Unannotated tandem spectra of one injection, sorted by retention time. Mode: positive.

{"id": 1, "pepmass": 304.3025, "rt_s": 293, "data": [[287.278, 40], [286.275, 100], [269.263, 38], [268.261, 74], [260.050, 14], [256.268, 23], [251.250, 11], [250.259, 17], [238.245, 11], [189.134, 11], [175.036, 11], [123.116, 12], [102.891, 11]]}

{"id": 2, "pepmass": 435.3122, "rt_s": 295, "data": [[433.257, 100], [433.216, 21], [433.149, 86], [421.211, 29], [419.186, 30], [418.238, 36], [417.275, 30], [415.348, 53], [414.234, 30], [399.306, 30], [387.168, 32], [366.206, 36], [352.226, 35], [328.095, 30], [315.051, 38], [299.057, 27], [296.115, 38], [257.191, 32], [243.214, 30], [207.121, 32], [167.142, 38], [162.129, 33], [139.050, 92]]}

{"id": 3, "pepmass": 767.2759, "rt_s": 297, "data": [[765.475, 3], [560.328, 4], [516.123, 3], [428.250, 3], [417.035, 3], [413.121, 4], [397.118, 5], [396.114, 19], [395.239, 5], [395.206, 3], [395.109, 100], [394.068, 3], [391.211, 3], [367.058, 3], [366.068, 6], [365.062, 20], [360.725, 3], [339.109, 3], [337.116, 3], [331.181, 3], [267.125, 4], [207.072, 3], [184.080, 3], [173.077, 3], [167.106, 5], [161.012, 3], [147.033, 4], [132.091, 3]]}

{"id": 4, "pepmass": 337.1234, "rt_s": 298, "data": [[335.237, 83], [335.183, 48], [335.125, 100], [317.147, 45], [275.894, 45], [247.121, 55], [209.028, 48], [201.111, 45], [182.079, 52], [171.115, 52], [149.096, 50], [145.022, 48], [136.083, 45], [135.083, 45], [123.074, 50], [119.088, 50], [109.078, 45]]}

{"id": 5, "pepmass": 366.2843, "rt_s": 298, "data": [[356.696, 38], [349.259, 53], [348.255, 100], [327.073, 34], [315.231, 28], [296.187, 28], [243.127, 38], [243.095, 29], [229.070, 29], [212.122, 56], [210.116, 32], [209.077, 29], [170.085, 44], [151.094, 29], [136.905, 29], [131.915, 31], [124.084, 32], [109.105, 28], [107.077, 29]]}

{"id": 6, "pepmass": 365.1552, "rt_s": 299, "data": [[363.165, 51], [350.254, 54], [349.258, 49], [348.253, 100], [303.191, 54], [286.172, 51], [251.156, 56], [235.125, 56], [230.142, 54], [222.157, 51], [222.112, 56], [207.098, 51], [187.152, 51], [183.102, 59], [171.043, 51], [156.075, 56], [152.105, 51], [142.047, 56], [135.078, 49], [131.085, 59], [123.043, 59]]}

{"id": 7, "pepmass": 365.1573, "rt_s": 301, "data": [[363.174, 19], [363.126, 20], [362.263, 21], [349.252, 23], [348.253, 100], [345.320, 23], [343.195, 23], [339.944, 20], [319.186, 25], [307.157, 21], [252.153, 35], [245.112, 20], [243.096, 20], [235.128, 22], [227.214, 22], [212.121, 20], [210.117, 35], [189.096, 20], [170.079, 56], [167.105, 24], [166.969, 25], [157.966, 20], [156.061, 20], [153.131, 33], [152.056, 22], [110.066, 24], [103.061, 24]]}

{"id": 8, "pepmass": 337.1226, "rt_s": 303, "data": [[335.216, 100], [335.182, 38], [335.123, 67], [299.089, 58], [281.110, 53], [239.234, 44], [189.107, 44], [165.007, 47]]}

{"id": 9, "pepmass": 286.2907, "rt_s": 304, "data": [[284.288, 3], [269.267, 15], [268.264, 100], [251.255, 5], [251.113, 4], [250.257, 4], [240.280, 3], [239.257, 3], [238.254, 12], [234.217, 3], [233.196, 4], [233.099, 3], [224.230, 3], [212.011, 3], [211.169, 2], [200.148, 2], [173.993, 3], [173.153, 4], [170.188, 3], [155.108, 3], [154.166, 2], [142.128, 3], [119.087, 3], [115.078, 3], [109.100, 4], [97.102, 3], [95.085, 3], [94.063, 3]]}

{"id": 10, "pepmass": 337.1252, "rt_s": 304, "data": [[335.214, 88], [317.200, 88], [307.185, 79], [301.159, 79], [275.259, 88], [225.026, 79], [215.067, 88], [201.074, 79], [155.143, 100], [107.083, 83]]}

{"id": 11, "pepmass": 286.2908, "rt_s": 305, "data": [[284.051, 3], [270.267, 5], [270.195, 3], [269.266, 31], [268.264, 100], [254.249, 3], [250.252, 10], [239.256, 4], [238.251, 23], [199.013, 4], [197.186, 3], [191.185, 3], [189.164, 3], [175.141, 3], [171.136, 3], [167.142, 3], [159.133, 3], [158.124, 3], [136.125, 3], [135.048, 3], [131.108, 3], [127.112, 3], [125.104, 3], [123.118, 3], [113.057, 4], [108.084, 3], [105.032, 3], [95.081, 4]]}

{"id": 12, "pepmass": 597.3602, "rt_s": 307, "data": [[595.343, 100], [578.369, 29], [578.058, 29], [559.338, 33], [557.283, 29], [538.340, 31], [501.205, 28], [449.204, 35], [388.252, 33], [379.257, 28], [379.170, 28], [375.178, 28], [367.150, 31], [334.177, 29], [323.330, 28], [309.174, 33], [307.129, 31], [284.175, 28], [269.150, 38], [269.016, 31], [263.095, 28], [257.121, 38], [255.171, 29], [238.899, 31], [231.089, 28], [219.162, 38], [131.083, 28], [125.092, 29]]}

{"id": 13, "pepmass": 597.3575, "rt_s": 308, "data": [[595.350, 100], [561.369, 33], [560.333, 35], [519.027, 35], [513.173, 30], [465.239, 30], [459.800, 29], [408.099, 29], [392.239, 29], [357.236, 29], [333.298, 30], [325.210, 29], [305.859, 35], [301.062, 29], [271.156, 45], [267.164, 29], [263.944, 29], [255.190, 33], [251.163, 33], [251.097, 33], [227.133, 30], [205.015, 28], [189.041, 28], [187.106, 28], [171.014, 32], [131.106, 30], [124.086, 39], [119.085, 30]]}

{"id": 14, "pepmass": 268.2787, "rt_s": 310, "data": [[266.125, 30], [254.102, 36], [251.204, 32], [246.097, 32], [245.094, 71], [237.092, 39], [236.090, 100], [230.125, 39], [227.092, 64], [221.050, 32], [203.024, 33], [179.102, 29], [178.061, 39], [173.006, 33], [171.027, 29], [169.054, 42], [162.035, 35], [156.043, 52], [152.063, 38], [147.038, 35], [146.070, 30], [141.070, 39], [135.082, 24], [134.066, 35], [125.129, 29], [123.116, 32], [110.981, 47], [110.102, 30]]}

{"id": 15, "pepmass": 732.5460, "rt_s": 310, "data": [[730.413, 3], [640.288, 2], [516.150, 2], [493.254, 2], [438.194, 3], [437.189, 6], [320.305, 4], [319.303, 32], [318.300, 100], [317.326, 7], [316.323, 26], [316.284, 3], [300.291, 10], [282.279, 10], [261.025, 3], [254.282, 2], [252.268, 4], [243.155, 3], [221.139, 3], [203.018, 3], [184.212, 2], [120.101, 2], [119.084, 3], [109.101, 2], [107.086, 3], [106.086, 2], [102.096, 3], [92.057, 3]]}

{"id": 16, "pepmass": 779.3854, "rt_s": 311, "data": [[763.101, 5], [743.132, 4], [736.432, 4], [464.017, 4], [442.759, 4], [439.197, 6], [438.194, 29], [437.194, 100], [416.212, 4], [415.216, 5], [394.202, 4], [371.326, 12], [369.252, 4], [367.249, 4], [367.212, 7], [365.190, 4], [365.138, 9], [303.128, 5], [271.071, 4], [268.263, 11], [260.117, 5], [224.067, 4], [214.132, 4], [207.100, 3], [181.104, 4], [153.006, 5], [119.088, 8], [109.101, 4]]}

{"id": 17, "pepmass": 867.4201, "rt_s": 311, "data": [[739.332, 3], [670.963, 4], [469.243, 4], [456.172, 5], [455.252, 5], [455.168, 17], [454.169, 28], [453.298, 4], [453.166, 100], [451.972, 4], [451.267, 5], [450.292, 4], [437.190, 7], [395.110, 4], [385.234, 4], [358.102, 4], [258.169, 3], [255.107, 4], [229.154, 3], [221.148, 4], [202.232, 3], [172.103, 4], [161.095, 3], [157.088, 3], [129.101, 6], [129.072, 4], [119.085, 6], [102.068, 4]]}

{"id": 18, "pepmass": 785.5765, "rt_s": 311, "data": [[437.193, 2], [435.193, 1], [374.339, 1], [373.335, 2], [372.329, 20], [371.721, 1], [371.326, 99], [270.272, 2], [269.267, 13], [268.263, 100], [211.204, 3], [109.101, 1]]}

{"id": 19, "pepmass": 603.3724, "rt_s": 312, "data": [[587.334, 4], [586.333, 15], [585.328, 52], [568.323, 15], [567.316, 57], [550.307, 5], [549.308, 14], [543.060, 3], [433.243, 5], [416.236, 36], [415.232, 100], [398.225, 16], [397.220, 59], [380.220, 3], [379.216, 6], [258.171, 4], [245.143, 6], [228.133, 6], [227.128, 61], [171.101, 6], [154.094, 4], [153.090, 5], [135.080, 5], [126.098, 4], [125.096, 15], [113.067, 3], [107.089, 3], [97.102, 6]]}

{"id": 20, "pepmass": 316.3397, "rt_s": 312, "data": [[314.327, 16], [305.074, 21], [300.287, 30], [281.185, 17], [278.188, 21], [271.215, 18], [269.270, 36], [248.150, 20], [246.137, 19], [150.062, 18], [149.060, 100], [147.116, 25], [135.085, 27], [125.095, 14], [106.085, 18], [105.034, 21], [97.992, 18], [88.074, 20]]}

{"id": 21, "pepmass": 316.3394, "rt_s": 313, "data": [[314.321, 24], [300.289, 12], [299.189, 9], [298.313, 10], [291.023, 9], [279.225, 15], [275.168, 11], [269.267, 9], [217.213, 10], [214.164, 9], [204.184, 9], [200.120, 9], [163.113, 9], [155.141, 18], [150.064, 10], [149.058, 100], [149.024, 11], [147.067, 9], [135.053, 11], [125.060, 11], [109.101, 10], [107.098, 9], [106.085, 18], [106.033, 10], [105.035, 19]]}

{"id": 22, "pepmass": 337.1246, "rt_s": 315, "data": [[335.223, 100], [335.182, 28], [335.134, 24], [320.206, 21], [281.127, 19], [277.177, 23], [256.131, 20], [243.174, 22], [210.148, 29], [162.094, 23], [129.065, 19], [109.061, 23], [104.997, 21]]}

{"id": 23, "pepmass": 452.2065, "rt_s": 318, "data": [[444.698, 60], [444.197, 100], [436.357, 32], [372.165, 52], [362.112, 33], [336.161, 27], [323.198, 33], [301.194, 30], [291.073, 53], [287.105, 30], [280.101, 41], [274.066, 47], [273.062, 47], [259.073, 37], [255.061, 34], [252.087, 68], [251.080, 68], [237.120, 32], [236.074, 27], [201.116, 27], [187.146, 33], [175.155, 26], [173.080, 32], [159.116, 33], [155.070, 64], [145.015, 30], [125.058, 26], [111.081, 32]]}

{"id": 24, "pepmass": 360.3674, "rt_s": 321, "data": [[345.226, 8], [343.252, 18], [342.250, 8], [342.176, 9], [335.960, 7], [325.202, 12], [316.234, 8], [275.940, 7], [269.081, 7], [233.108, 7], [217.145, 5], [203.914, 8], [201.152, 8], [192.107, 7], [183.134, 7], [176.000, 7], [165.076, 7], [164.080, 5], [163.075, 100], [145.120, 7], [105.035, 41]]}

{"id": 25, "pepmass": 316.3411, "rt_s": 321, "data": [[301.218, 6], [299.250, 4], [298.318, 5], [281.247, 4], [244.120, 5], [229.166, 4], [219.984, 4], [210.047, 4], [180.187, 4], [177.085, 4], [165.171, 4], [163.113, 5], [155.106, 4], [150.062, 17], [149.060, 100], [141.113, 4], [133.103, 4], [113.093, 5], [111.049, 4], [106.085, 8], [105.033, 27]]}

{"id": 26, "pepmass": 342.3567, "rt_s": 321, "data": [[328.074, 20], [326.196, 22], [325.193, 20], [307.196, 13], [289.181, 13], [285.047, 16], [263.082, 23], [251.081, 17], [244.966, 16], [242.015, 16], [204.179, 18], [191.113, 16], [187.133, 18], [187.024, 17], [164.078, 33], [163.076, 90], [159.964, 16], [157.026, 16], [147.080, 18], [141.976, 16], [135.039, 17], [121.114, 16], [105.033, 100]]}

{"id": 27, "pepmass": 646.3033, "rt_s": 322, "data": [[337.105, 100], [333.155, 1], [332.149, 4], [316.126, 3], [315.123, 13], [150.063, 4], [149.060, 32], [105.033, 5]]}

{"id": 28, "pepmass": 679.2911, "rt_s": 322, "data": [[660.233, 6], [659.371, 5], [524.144, 5], [520.591, 5], [370.162, 5], [367.146, 5], [365.227, 6], [365.135, 100], [365.073, 5], [362.325, 5], [339.116, 7], [338.107, 11], [337.105, 61], [313.226, 5], [307.220, 6], [270.048, 5], [269.108, 6], [249.050, 5], [231.030, 6], [224.114, 5], [209.043, 5], [208.026, 5], [184.072, 5], [150.069, 6], [133.101, 5], [109.026, 6], [106.041, 6], [105.033, 6]]}

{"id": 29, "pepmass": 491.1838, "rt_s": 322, "data": [[489.348, 2], [488.327, 2], [476.111, 8], [475.106, 18], [390.092, 2], [389.088, 2], [372.084, 3], [371.081, 8], [363.074, 2], [354.065, 3], [353.068, 2], [345.057, 2], [336.101, 4], [335.099, 13], [334.410, 2], [334.096, 100], [334.056, 2], [285.062, 2], [268.053, 3], [267.051, 8], [249.042, 2], [241.036, 2], [215.022, 3], [197.012, 3], [179.001, 3], [150.064, 3], [149.060, 12], [105.033, 13]]}

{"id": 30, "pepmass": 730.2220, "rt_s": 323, "data": [[435.076, 41], [434.075, 100], [419.202, 13], [417.070, 32], [416.065, 63], [413.278, 21], [407.031, 8], [401.272, 9], [387.254, 9], [377.102, 9], [353.068, 8], [345.062, 12], [337.115, 13], [330.976, 8], [327.038, 9], [282.158, 9], [280.148, 11], [251.156, 8], [215.023, 11], [197.012, 15], [194.110, 9], [179.002, 19], [163.105, 9], [160.990, 13], [149.059, 20], [135.081, 8], [105.071, 8], [105.034, 12]]}

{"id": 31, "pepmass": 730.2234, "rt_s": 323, "data": [[714.967, 7], [569.832, 8], [540.039, 7], [437.113, 7], [436.079, 13], [435.080, 20], [434.077, 100], [417.073, 15], [416.202, 8], [416.064, 74], [395.138, 8], [371.094, 7], [301.097, 8], [301.035, 7], [275.056, 8], [271.091, 7], [238.033, 7], [231.109, 7], [228.135, 7], [225.895, 8], [217.119, 7], [215.020, 16], [197.016, 16], [178.997, 16], [160.990, 10], [149.062, 30], [119.084, 8], [105.031, 18]]}

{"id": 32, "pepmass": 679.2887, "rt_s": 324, "data": [[655.220, 8], [580.168, 7], [541.149, 7], [520.232, 8], [519.235, 7], [514.237, 7], [422.015, 7], [392.258, 7], [380.209, 7], [367.709, 8], [366.136, 24], [365.134, 100], [365.073, 8], [364.139, 9], [338.107, 8], [337.105, 27], [315.111, 8], [310.014, 10], [299.055, 7], [259.162, 7], [245.050, 7], [244.123, 7], [241.021, 7], [237.052, 7], [235.067, 7], [197.049, 7], [149.057, 12], [105.034, 14]]}

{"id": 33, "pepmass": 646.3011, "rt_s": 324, "data": [[337.105, 100], [332.150, 4], [316.125, 4], [315.122, 17], [150.063, 3], [149.060, 34], [105.034, 6]]}

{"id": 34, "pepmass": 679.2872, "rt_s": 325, "data": [[677.420, 6], [621.373, 7], [443.253, 6], [424.674, 6], [386.057, 5], [385.183, 6], [367.251, 6], [367.142, 7], [366.139, 18], [365.196, 5], [365.135, 100], [364.089, 5], [347.196, 5], [342.401, 5], [338.107, 11], [337.105, 50], [337.032, 6], [271.153, 5], [252.147, 6], [231.154, 6], [227.160, 6], [201.114, 5], [189.164, 5], [174.125, 5], [161.095, 6], [159.098, 5], [107.083, 6], [86.063, 6]]}

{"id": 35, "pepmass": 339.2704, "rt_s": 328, "data": [[337.105, 100], [293.122, 3], [285.121, 3], [283.161, 3], [281.010, 3], [253.111, 6], [244.072, 6], [239.234, 4], [230.098, 5], [229.112, 5], [228.069, 3], [223.107, 3], [222.219, 3], [221.115, 3], [211.101, 3], [208.058, 3], [201.023, 3], [190.065, 3], [176.045, 3], [171.027, 3], [168.009, 3], [160.017, 3], [159.969, 5], [146.061, 3], [145.094, 3], [141.960, 7], [111.112, 3], [105.032, 4]]}

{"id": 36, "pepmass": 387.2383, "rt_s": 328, "data": [[385.246, 7], [326.125, 5], [323.162, 6], [282.269, 8], [251.087, 6], [240.173, 5], [238.154, 16], [237.194, 5], [237.149, 67], [212.935, 5], [201.143, 5], [192.112, 8], [191.106, 100], [178.098, 5], [173.097, 14], [160.085, 5], [147.080, 22], [146.104, 7], [145.064, 10], [144.095, 5], [143.082, 5], [135.080, 9], [132.057, 8], [119.051, 5], [118.077, 6], [117.068, 10], [108.055, 6], [105.070, 8]]}

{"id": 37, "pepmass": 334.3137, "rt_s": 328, "data": [[332.317, 26], [332.196, 3], [299.253, 4], [291.070, 4], [284.294, 7], [281.244, 6], [268.286, 4], [265.176, 4], [264.235, 4], [263.228, 4], [250.105, 4], [245.231, 9], [227.077, 4], [185.153, 4], [181.121, 3], [165.127, 5], [163.143, 4], [151.030, 4], [150.064, 23], [149.060, 100], [149.016, 5], [141.110, 4], [109.064, 5], [106.038, 8], [105.033, 22], [97.103, 4]]}

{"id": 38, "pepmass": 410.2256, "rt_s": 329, "data": [[408.171, 68], [349.118, 79], [339.046, 75], [330.260, 79], [286.025, 82], [251.160, 71], [235.088, 82], [233.157, 68], [215.088, 79], [185.044, 68], [177.171, 71], [172.993, 71], [165.087, 89], [139.049, 68], [138.997, 71], [128.961, 86], [125.098, 100], [99.022, 68]]}

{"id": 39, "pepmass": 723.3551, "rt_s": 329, "data": [[685.408, 8], [683.327, 12], [645.306, 14], [561.327, 10], [491.329, 9], [413.304, 9], [339.246, 14], [339.110, 11], [338.108, 23], [337.222, 8], [337.164, 9], [337.104, 100], [335.136, 15], [318.072, 9], [297.184, 9], [290.087, 8], [281.150, 9], [254.095, 8], [235.146, 9], [225.167, 11], [217.084, 11], [213.057, 10], [206.041, 8], [190.125, 9], [172.061, 8], [157.103, 9], [149.065, 10], [145.087, 8]]}

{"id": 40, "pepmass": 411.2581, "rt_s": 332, "data": [[409.357, 69], [380.154, 37], [377.220, 39], [369.158, 52], [353.223, 37], [343.133, 35], [328.135, 37], [317.140, 39], [301.136, 37], [287.115, 37], [245.084, 46], [243.105, 44], [207.181, 39], [205.114, 44], [197.094, 54], [183.137, 35], [167.108, 35], [155.101, 41], [148.117, 48], [138.024, 50], [133.103, 35], [121.103, 43], [119.090, 100], [103.053, 35]]}

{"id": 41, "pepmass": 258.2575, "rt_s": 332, "data": [[256.297, 100], [241.172, 61], [240.266, 68], [240.235, 61], [215.061, 61], [187.168, 61], [163.071, 100], [128.060, 81], [117.090, 61], [111.114, 68], [105.050, 68]]}

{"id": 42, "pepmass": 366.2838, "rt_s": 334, "data": [[347.270, 100], [341.137, 54], [323.125, 41], [307.095, 54], [267.170, 46], [210.105, 62], [209.126, 59], [158.084, 57], [150.101, 57], [136.920, 43], [120.029, 62], [119.088, 76], [102.092, 54]]}

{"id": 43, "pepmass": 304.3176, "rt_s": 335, "data": [[289.171, 15], [285.265, 12], [283.080, 15], [282.188, 19], [269.212, 14], [259.070, 15], [229.158, 15], [216.136, 18], [213.239, 21], [212.235, 100], [184.985, 19], [175.110, 14], [159.076, 17], [125.138, 16], [113.063, 17], [91.055, 21]]}

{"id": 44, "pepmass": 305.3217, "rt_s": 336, "data": [[303.182, 15], [300.091, 15], [289.184, 14], [287.233, 16], [283.077, 17], [213.238, 19], [212.239, 100], [142.078, 17], [141.091, 15], [123.043, 14], [118.068, 15], [92.060, 16], [91.056, 41]]}

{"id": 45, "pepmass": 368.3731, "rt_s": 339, "data": [[366.239, 18], [366.137, 100], [357.699, 18], [351.253, 25], [285.279, 31], [282.284, 22], [277.224, 12], [272.139, 25], [253.183, 18], [244.114, 18], [209.117, 17], [179.177, 20], [171.116, 23], [167.075, 17], [163.148, 18], [161.131, 16], [148.120, 18], [145.095, 14]]}

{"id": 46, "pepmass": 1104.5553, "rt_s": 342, "data": [[1026.398, 84], [800.330, 76], [737.479, 76], [730.262, 76], [658.292, 80], [580.362, 56], [577.322, 80], [422.166, 84], [381.217, 76], [346.326, 92], [295.168, 88], [261.155, 100], [241.107, 76], [177.126, 80], [155.079, 76]]}

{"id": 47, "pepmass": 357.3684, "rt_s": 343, "data": [[355.311, 6], [355.285, 6], [355.250, 4], [355.150, 6], [339.204, 7], [319.232, 6], [316.871, 5], [311.202, 7], [307.230, 6], [298.298, 13], [297.296, 15], [296.295, 100], [289.938, 5], [285.151, 6], [270.250, 5], [263.075, 8], [220.938, 8], [201.123, 4], [199.173, 8], [181.122, 6], [163.075, 71], [162.816, 5], [119.094, 7], [105.034, 17], [95.081, 5]]}

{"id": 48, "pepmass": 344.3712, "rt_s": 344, "data": [[327.242, 7], [326.082, 7], [310.244, 6], [304.945, 7], [280.873, 7], [271.169, 7], [254.246, 7], [227.175, 7], [222.869, 8], [221.189, 7], [213.121, 7], [209.154, 7], [197.124, 7], [192.173, 7], [183.029, 7], [175.073, 7], [164.080, 17], [163.075, 100], [156.075, 7], [151.150, 8], [149.061, 11], [139.112, 9], [133.098, 8], [119.049, 7], [115.087, 7], [106.036, 15], [105.033, 49], [95.089, 8]]}

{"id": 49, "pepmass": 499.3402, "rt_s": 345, "data": [[497.353, 71], [483.332, 44], [465.338, 44], [438.094, 47], [434.038, 49], [413.239, 47], [408.460, 56], [389.165, 44], [351.253, 47], [345.191, 44], [312.230, 47], [293.214, 42], [279.818, 44], [252.122, 47], [251.055, 49], [236.174, 42], [229.142, 53], [185.079, 49], [184.069, 100], [182.111, 47], [161.118, 53], [156.090, 47], [143.113, 53], [142.075, 47], [125.089, 62], [105.069, 44], [105.032, 44], [98.982, 42]]}

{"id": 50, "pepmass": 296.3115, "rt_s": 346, "data": [[294.214, 22], [279.226, 20], [277.214, 13], [275.257, 20], [257.246, 100], [254.231, 22], [251.203, 13], [240.235, 23], [239.238, 39], [239.180, 15], [237.228, 24], [223.208, 19], [217.193, 21], [199.984, 28], [198.018, 21], [195.145, 20], [175.115, 25], [169.121, 21], [151.118, 27], [139.072, 26], [135.120, 28], [121.101, 26], [113.061, 24], [109.098, 24], [103.077, 20], [96.088, 21], [95.087, 22]]}

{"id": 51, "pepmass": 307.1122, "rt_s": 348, "data": [[292.207, 23], [291.195, 100], [290.216, 11], [273.182, 15], [264.201, 13], [263.195, 10], [261.180, 10], [247.083, 11], [246.190, 9], [245.191, 17], [231.097, 10], [215.058, 9], [193.120, 9], [179.111, 10], [179.071, 9], [175.115, 11], [171.105, 9], [167.875, 9], [165.087, 17], [164.079, 13], [163.074, 77], [153.087, 12], [133.101, 11], [125.095, 9], [125.067, 9], [105.033, 21], [96.088, 11], [93.073, 10]]}

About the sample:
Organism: Homo sapiens
Instrument: maXis
Material: skin swab
Data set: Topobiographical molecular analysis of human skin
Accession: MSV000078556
